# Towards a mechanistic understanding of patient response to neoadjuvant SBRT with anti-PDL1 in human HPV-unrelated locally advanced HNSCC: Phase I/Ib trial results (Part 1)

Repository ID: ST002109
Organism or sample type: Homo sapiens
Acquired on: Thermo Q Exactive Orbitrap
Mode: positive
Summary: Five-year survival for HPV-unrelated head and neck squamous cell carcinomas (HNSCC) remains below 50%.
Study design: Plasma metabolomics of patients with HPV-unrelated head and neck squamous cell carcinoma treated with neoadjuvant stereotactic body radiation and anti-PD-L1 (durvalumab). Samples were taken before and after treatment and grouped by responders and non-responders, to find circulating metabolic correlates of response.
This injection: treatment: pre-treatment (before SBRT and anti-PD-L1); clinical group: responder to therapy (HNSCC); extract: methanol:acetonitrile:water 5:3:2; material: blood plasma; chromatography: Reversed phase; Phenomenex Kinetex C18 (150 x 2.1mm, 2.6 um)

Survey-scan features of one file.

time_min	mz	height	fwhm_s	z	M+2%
1.86	199.180	8.9e4	5	-	-
1.86	216.159	8.2e4	2	-	-
1.86	322.077	5.9e4	2	-	-
1.86	156.991	5.5e4	8	-	-
1.87	656.225	1.7e5	7	1	33
1.87	86.061	1.3e5	10	-	-
1.87	225.060	1.1e5	7	-	-
1.87	116.107	1.1e5	7	-	-
1.87	186.222	8.3e4	3	-	-
1.87	179.143	5.7e4	10	-	-
1.87	114.063	5.4e4	9	-	-
1.87	111.021	2.1e5	8	-	-
1.87	219.123	2.0e5	8	-	-
1.87	75.101	1.9e5	10	-	-
1.87	69.046	1.7e5	10	-	-
1.87	102.092	1.4e5	12	-	-
1.87	128.107	1.2e5	6	-	-
1.87	127.112	1.2e5	6	-	-
1.87	264.180	1.2e5	8	-	-
1.87	81.071	9.1e4	4	-	-
1.87	131.053	8.9e4	9	-	-
1.87	255.232	8.6e4	9	-	-
1.87	100.040	7.4e4	10	-	-
1.87	149.071	7.3e4	8	-	-
1.87	135.117	6.9e4	7	-	-
1.87	95.086	6.8e4	5	-	-
1.87	354.041	6.4e4	3	-	-
1.87	158.154	6.3e4	9	-	-
1.87	150.128	5.7e4	8	-	-
1.87	173.078	5.5e4	5	-	-
1.87	98.072	5.4e4	5	-	-
1.87	111.081	5.0e4	9	-	-
1.87	139.988	4.8e4	3	-	-
1.88	582.207	2.9e5	6	1	-
1.88	190.071	2.5e5	8	-	-
1.88	146.060	1.8e5	5	-	-
1.88	556.173	1.7e5	8	-	-
1.88	508.188	1.6e5	5	-	-
1.88	72.082	1.5e5	9	-	-
1.88	199.169	1.4e5	4	-	-
1.88	568.340	1.4e5	7	-	-
1.88	90.092	1.1e5	9	-	-
1.88	332.206	1.0e5	6	-	-
1.88	149.045	9.2e4	4	-	-
1.88	287.149	8.7e4	7	-	-
1.88	341.243	8.5e4	4	-	-
1.88	372.022	7.7e4	5	-	-
1.88	116.053	7.4e4	10	-	-
1.88	236.149	7.4e4	7	-	-
1.88	85.029	7.2e4	8	-	-
1.88	137.065	7.0e4	8	-	-
1.88	195.138	6.8e4	10	-	-
1.88	139.050	6.6e4	5	-	-
1.88	115.076	6.5e4	9	-	-
1.88	183.102	6.4e4	1	-	-
1.88	225.043	6.3e4	2	-	-
1.88	98.061	5.6e4	4	-	-
1.88	127.076	5.4e4	7	-	-
1.88	176.071	1.3e5	3	-	-
1.88	375.321	6.2e4	2	-	-
1.88	167.056	5.6e4	3	-	-
1.88	199.133	4.3e4	7	-	-
1.89	83.041	1.5e5	4	-	-
1.89	124.051	6.9e4	6	-	-
1.89	122.060	6.1e4	4	-	-
1.89	447.116	4.8e4	4	-	-
1.89	194.154	4.3e4	5	-	-
1.90	107.071	1.2e5	4	-	-
1.90	89.060	9.2e4	7	-	-
1.90	186.076	7.1e4	9	-	-
1.90	130.123	6.5e4	4	-	-
1.90	87.045	5.6e4	5	-	-
1.90	165.091	5.1e4	2	-	-
1.90	526.377	2.5e5	8	-	-
1.90	585.270	1.7e5	2	-	-
1.90	210.185	1.3e5	3	-	-
1.90	195.088	1.2e5	10	-	-
1.90	136.076	1.2e5	5	-	-
1.90	465.128	8.8e4	6	-	-
1.90	593.157	7.2e4	7	-	-
1.90	181.026	6.7e4	8	-	-
1.90	115.074	6.0e4	5	-	-
1.90	214.123	5.9e4	6	-	-
1.90	196.154	5.6e4	5	-	-
1.90	504.308	5.6e4	5	-	-
1.90	178.991	5.1e4	2	-	-
1.90	181.072	4.1e4	3	-	-
1.91	83.081	1.5e5	2	-	-
1.91	142.123	1.3e5	6	-	-
1.91	212.164	1.3e5	3	-	-
1.91	85.068	1.2e5	5	-	-
1.91	325.248	1.1e5	2	-	-
1.91	508.376	1.1e5	6	-	-
1.91	99.045	1.0e5	8	-	-
1.91	481.348	9.6e4	5	-	-
1.91	283.263	9.2e4	11	-	-
1.91	760.639	9.0e4	2	-	-
1.91	230.175	8.5e4	2	-	-
1.91	167.999	8.2e4	6	-	-
1.91	228.196	8.1e4	3	-	-
1.91	211.169	7.9e4	3	-	-
1.91	207.159	7.4e4	3	-	-
1.91	140.071	6.8e4	9	-	-
1.91	182.081	6.6e4	6	-	-
1.91	125.096	6.2e4	7	-	-
1.91	269.211	6.0e4	9	-	-
1.91	153.127	5.6e4	8	-	-
1.91	369.024	4.7e4	3	-	-
1.91	207.174	4.2e4	5	-	-
1.91	122.097	1.6e5	3	-	-
1.91	85.085	1.1e5	10	-	-
1.91	380.256	8.3e4	8	-	-
1.91	610.183	8.3e4	8	-	-
1.91	149.060	8.2e4	3	-	-
1.91	264.090	8.1e4	10	-	-
1.91	130.159	7.8e4	10	-	-
1.91	257.222	7.3e4	1	-	-
1.91	142.050	6.0e4	8	-	-
1.91	213.148	5.5e4	8	-	-
1.91	288.160	5.2e4	4	-	-
1.91	156.065	4.6e4	8	-	-
1.91	356.070	4.5e4	3	-	-
1.91	241.180	3.7e4	5	-	-
1.92	468.308	1.9e5	4	1	-
1.92	140.011	1.4e5	3	-	-
1.92	98.985	1.4e5	4	-	-
1.92	155.047	1.4e5	3	-	-
1.92	363.216	1.3e5	2	-	-
1.92	82.066	7.8e4	10	-	-
1.92	382.271	6.6e4	5	-	-
1.92	187.134	6.2e4	5	-	-
1.92	118.123	5.9e4	5	-	-
1.92	571.359	5.7e4	4	-	-
1.92	213.185	5.6e4	5	-	-
1.92	224.067	5.3e4	2	-	-
1.92	267.185	5.2e4	2	-	-
1.92	162.076	4.6e4	7	-	-
1.92	799.667	4.2e4	6	-	-
1.92	241.105	3.4e4	3	-	-
1.92	788.430	1.6e5	4	1	-
1.92	810.411	1.2e5	4	-	-
1.92	791.561	8.2e4	8	-	-
1.92	478.293	7.5e4	8	-	-
1.92	328.248	6.8e4	5	-	-
1.92	159.084	6.4e4	6	-	-
1.92	124.076	5.2e4	7	-	-
1.92	299.258	5.1e4	7	-	-
1.92	209.117	4.5e4	2	-	-
1.92	153.066	3.5e4	2	-	-
1.93	566.321	8.1e4	5	-	-
1.93	537.149	8.0e4	8	1	-
1.93	171.138	7.3e4	9	-	-
1.93	190.086	6.7e4	2	-	-
1.93	727.573	5.1e4	6	-	-
1.93	172.097	5.0e4	4	-	-
1.93	676.546	2.7e5	7	-	-
1.93	785.652	2.4e5	7	-	-
1.93	811.668	2.4e5	7	1	-
1.93	813.683	2.3e5	7	-	-
1.93	570.355	1.5e5	6	-	-
1.93	508.340	1.3e5	6	1	-
1.93	200.164	1.2e5	3	-	-
1.93	776.607	1.2e5	8	-	-
1.93	226.216	1.2e5	5	-	-
1.93	216.196	1.2e5	2	-	-
1.93	478.331	1.1e5	2	-	-
1.93	95.061	9.7e4	12	-	-
1.93	329.270	9.6e4	6	-	-
1.93	322.077	8.4e4	2	-	-
1.93	297.242	8.0e4	9	-	-
1.93	794.566	6.2e4	7	-	-
1.93	129.128	6.0e4	3	-	-
1.93	802.592	5.8e4	6	-	-
1.93	790.618	5.6e4	2	-	-
1.93	809.650	5.1e4	5	-	-
1.93	788.542	5.1e4	6	-	-
1.93	343.787	4.9e4	2	-	-
1.93	81.018	4.2e4	2	-	-
1.93	168.077	4.1e4	4	-	-
1.93	112.040	4.1e4	2	-	-
1.93	146.053	3.9e4	3	-	-
1.93	137.096	3.4e4	1	-	-
1.93	178.086	3.2e4	2	-	-
1.94	689.558	2.2e5	7	1	-
1.94	466.316	2.2e5	2	1	-
1.94	81.046	1.8e5	13	-	-
1.94	790.559	1.6e5	7	-	-
1.94	706.538	1.4e5	9	-	-
1.94	480.308	1.1e5	5	-	-
1.94	841.341	1.0e5	5	-	-
1.94	816.574	8.6e4	8	1	-
1.94	271.227	7.5e4	9	-	-
1.94	347.221	7.5e4	2	-	-
1.94	483.343	7.2e4	2	-	-
1.94	787.663	7.0e4	8	1	-
1.94	796.583	6.8e4	8	-	-
1.94	229.143	5.2e4	5	-	-
1.94	281.051	5.0e4	4	-	-
1.94	622.407	4.7e4	6	-	-
1.94	256.263	3.9e4	2	-	-
1.94	315.133	3.9e4	3	-	-
1.94	768.581	3.2e4	8	-	-
1.94	171.076	1.3e5	11	-	-
1.94	832.584	9.2e4	8	-	-
1.94	315.264	6.2e4	3	-	-
1.94	108.045	3.4e4	2	-	-
1.95	102.067	2.6e5	14	-	-
1.95	646.416	1.0e5	3	-	-
1.96	450.321	1.7e5	2	-	-
1.96	255.206	1.4e5	3	-	-
1.96	432.310	1.3e5	2	-	-
1.96	414.300	1.1e5	1	-	-
1.96	757.620	7.9e4	8	-	-
1.96	558.291	7.9e4	2	-	-
1.96	294.243	7.5e4	7	-	-
1.96	185.077	7.4e4	7	-	-
1.96	742.536	6.8e4	5	-	-
1.96	769.554	6.1e4	9	-	-
1.96	166.026	5.2e4	6	-	-
1.96	629.389	4.9e4	3	-	-
1.96	814.626	4.9e4	3	-	-
1.96	225.185	3.1e4	3	-	-
1.96	105.043	1.4e5	12	-	-
1.96	85.068	1.0e5	5	-	-
1.96	448.306	8.1e4	4	-	-
1.96	534.295	6.6e4	5	-	-
1.96	175.071	3.2e4	1	-	-
1.96	391.284	3.1e4	4	-	-
1.97	342.264	2.2e5	2	-	-
1.97	146.980	1.2e5	14	-	-
1.97	131.534	1.1e5	9	-	-
1.97	227.200	8.5e4	5	-	-
1.97	136.076	8.4e4	2	-	-
1.97	833.587	5.8e4	3	-	-
1.97	752.557	5.3e4	7	-	-
1.97	95.086	4.1e4	3	-	-
1.97	167.107	3.7e4	4	-	-
1.97	132.531	3.4e4	6	-	-
1.97	230.248	1.8e5	2	-	-
1.97	83.082	1.6e5	6	-	-
1.97	151.112	1.4e5	3	-	-
1.97	223.096	1.2e5	2	-	-
1.97	343.267	1.0e5	3	-	-
1.97	301.285	8.4e4	2	-	-
1.97	302.215	8.4e4	2	-	-
1.97	181.086	7.9e4	2	-	-
1.97	717.589	7.7e4	6	-	-
1.97	89.069	5.8e4	5	-	-
1.97	673.527	5.3e4	7	-	-
1.97	113.035	5.2e4	7	-	-
1.97	155.143	5.0e4	5	-	-
1.97	156.042	4.4e4	3	-	-
1.97	211.133	4.4e4	3	-	-
1.97	143.107	4.1e4	4	-	-
1.97	798.597	4.1e4	6	-	-
1.97	103.132	4.1e4	3	-	-
1.97	237.872	4.0e4	4	-	-
1.97	100.113	3.3e4	2	-	-
1.97	93.071	3.1e4	2	-	-
1.97	120.081	3.1e4	5	-	-
1.97	243.159	3.1e4	2	-	-
1.97	277.201	2.9e4	4	-	-
1.97	800.613	2.8e4	6	-	-
1.98	144.982	2.9e5	14	-	-
1.98	766.573	2.6e5	8	1	-
1.98	240.232	1.6e5	3	-	-
1.98	502.292	1.6e5	4	-	-
1.98	759.634	1.5e5	7	-	-
1.98	768.551	1.2e5	4	-	-
1.98	812.615	1.1e5	7	1	-
1.98	730.537	1.1e5	8	1	-
1.98	227.164	1.1e5	2	-	-
1.98	133.101	9.1e4	4	-	-
1.98	731.605	8.8e4	8	1	-
1.98	677.550	8.5e4	5	-	-
1.98	342.278	7.9e4	7	2	-
1.98	209.154	7.9e4	3	-	-
1.98	343.286	7.9e4	8	2	-
1.98	707.540	7.0e4	6	-	-
1.98	744.553	6.4e4	8	-	-
1.98	754.536	5.6e4	7	-	-
1.98	281.247	4.7e4	6	-	-
1.98	800.577	4.6e4	5	-	-
1.98	594.376	4.4e4	3	-	-
1.98	290.269	4.1e4	2	-	-
1.98	647.511	3.8e4	5	-	-
1.98	183.102	3.8e4	2	-	-
1.98	299.061	3.7e4	2	-	-
1.98	285.290	3.7e4	1	-	-
1.98	797.586	3.5e4	5	-	-
1.98	133.086	3.4e4	4	-	-
1.98	729.589	3.4e4	4	-	-
1.98	783.633	3.3e4	3	-	-
1.98	83.087	3.3e4	2	-	-
1.98	830.563	3.2e4	4	-	-
1.98	281.165	2.4e4	6	-	-
1.98	125.000	1.3e5	7	-	-
1.98	814.686	1.2e5	8	1	-
1.98	197.154	9.3e4	3	-	-
1.98	295.227	8.5e4	9	-	-
1.98	203.091	7.4e4	2	-	-
1.98	144.138	7.3e4	4	-	-
1.98	123.117	6.4e4	9	-	-
1.98	215.164	6.0e4	3	-	-
1.98	272.258	5.3e4	3	-	-
1.98	99.081	5.1e4	5	-	-
1.98	118.032	4.8e4	2	-	-
1.98	235.133	4.4e4	5	-	-
1.98	329.771	4.1e4	3	-	-
1.98	139.050	4.1e4	3	-	-
1.98	81.018	3.3e4	4	-	-
1.98	108.081	3.2e4	3	-	-
1.99	277.128	1.3e5	2	-	-
1.99	146.118	6.9e4	9	-	-
1.99	85.062	5.6e4	6	-	-
1.99	157.050	4.2e4	2	-	-
1.99	197.165	3.7e4	4	-	-
1.99	183.149	3.4e4	2	-	-
1.99	322.186	9.9e4	2	-	-
1.99	292.227	9.7e4	3	-	-
1.99	834.593	5.6e4	7	-	-
1.99	313.237	4.3e4	3	-	-
1.99	716.521	3.4e4	5	-	-
1.99	310.237	3.0e4	3	-	-
1.99	338.341	2.8e4	8	-	-
1.99	87.092	2.5e4	4	-	-
2.00	82.638	1.8e5	2	-	-
2.00	83.487	1.7e5	2	-	-
2.00	83.041	1.4e5	4	-	-
2.00	331.248	8.5e4	2	-	-
2.00	85.077	7.4e4	6	-	-
2.00	163.112	6.8e4	3	-	-
2.00	200.074	6.2e4	1	-	-
2.00	242.284	4.2e4	1	-	-
2.00	221.154	2.9e4	2	-	-
2.00	332.279	2.8e4	2	-	-
2.01	344.279	8.8e4	2	1	-
2.01	278.248	2.7e4	3	-	-
2.01	190.050	2.6e4	4	-	-
2.01	212.020	1.3e5	2	-	-
2.01	296.258	7.1e4	4	-	-
2.01	805.554	2.1e4	5	-	-
2.02	207.032	2.3e4	3	-	-
2.02	764.521	2.2e4	4	-	-
2.02	771.571	2.0e4	6	-	-
2.02	119.090	1.6e4	3	-	-
2.03	526.293	2.6e5	2	1	-
2.03	454.292	2.2e5	4	1	-
2.03	230.248	2.1e5	2	1	-
2.03	254.248	1.3e5	4	-	-
2.03	163.075	6.3e4	2	-	-
2.03	246.152	4.4e4	1	-	-
2.03	207.174	3.5e4	3	-	-
2.03	156.042	3.3e4	3	-	-
2.03	322.259	3.3e4	2	-	-
2.03	239.128	3.2e4	2	-	-
2.03	223.169	2.6e4	4	-	-
2.03	750.542	2.4e4	6	-	-
2.03	194.525	2.3e4	3	-	-
2.03	818.588	2.2e4	4	-	-
2.03	795.570	2.1e4	4	-	-
2.03	351.283	2.0e4	2	-	-
2.03	330.263	1.8e4	2	-	-
2.04	191.164	9.7e4	1	-	-
2.04	273.253	8.6e4	2	-	-
2.04	211.169	6.7e4	3	-	-
2.04	193.159	6.4e4	2	-	-
2.04	229.180	5.3e4	2	-	-
2.04	330.246	4.4e4	2	-	-
2.04	233.111	4.1e4	3	-	-
2.04	250.178	3.9e4	2	-	-
2.04	247.097	2.9e4	2	-	-
2.04	175.148	2.7e4	3	-	-
2.04	225.185	1.8e4	4	-	-
2.04	241.216	1.5e4	3	-	-
2.04	224.067	3.0e4	2	-	-
2.05	83.487	5.1e4	3	-	-
2.05	82.639	5.0e4	3	-	-
2.05	109.065	3.2e4	5	-	-
2.05	370.295	5.1e4	3	-	-
2.05	177.164	3.5e4	2	-	-
2.05	195.174	3.1e4	2	-	-
2.06	279.093	2.1e5	2	1	-
2.06	269.259	9.0e4	5	1	-
2.06	467.348	5.2e4	3	1	-
2.06	387.180	2.3e4	2	-	-
2.06	764.598	1.1e4	3	-	-
2.06	797.622	1.0e4	4	-	-
2.06	180.102	9.8e3	2	-	-
2.07	432.311	2.4e5	4	1	-
2.07	482.324	1.3e5	8	1	-
2.07	414.300	1.0e5	4	1	-
2.07	308.222	8.8e4	3	1	-
2.07	593.333	4.5e4	3	1	-
2.07	472.303	4.1e4	3	-	-
2.07	302.305	3.9e4	3	-	-
2.07	192.138	3.2e4	3	-	-
2.07	83.041	2.0e4	4	-	-
2.07	353.280	1.8e4	4	-	-
2.07	747.605	1.3e4	4	-	-
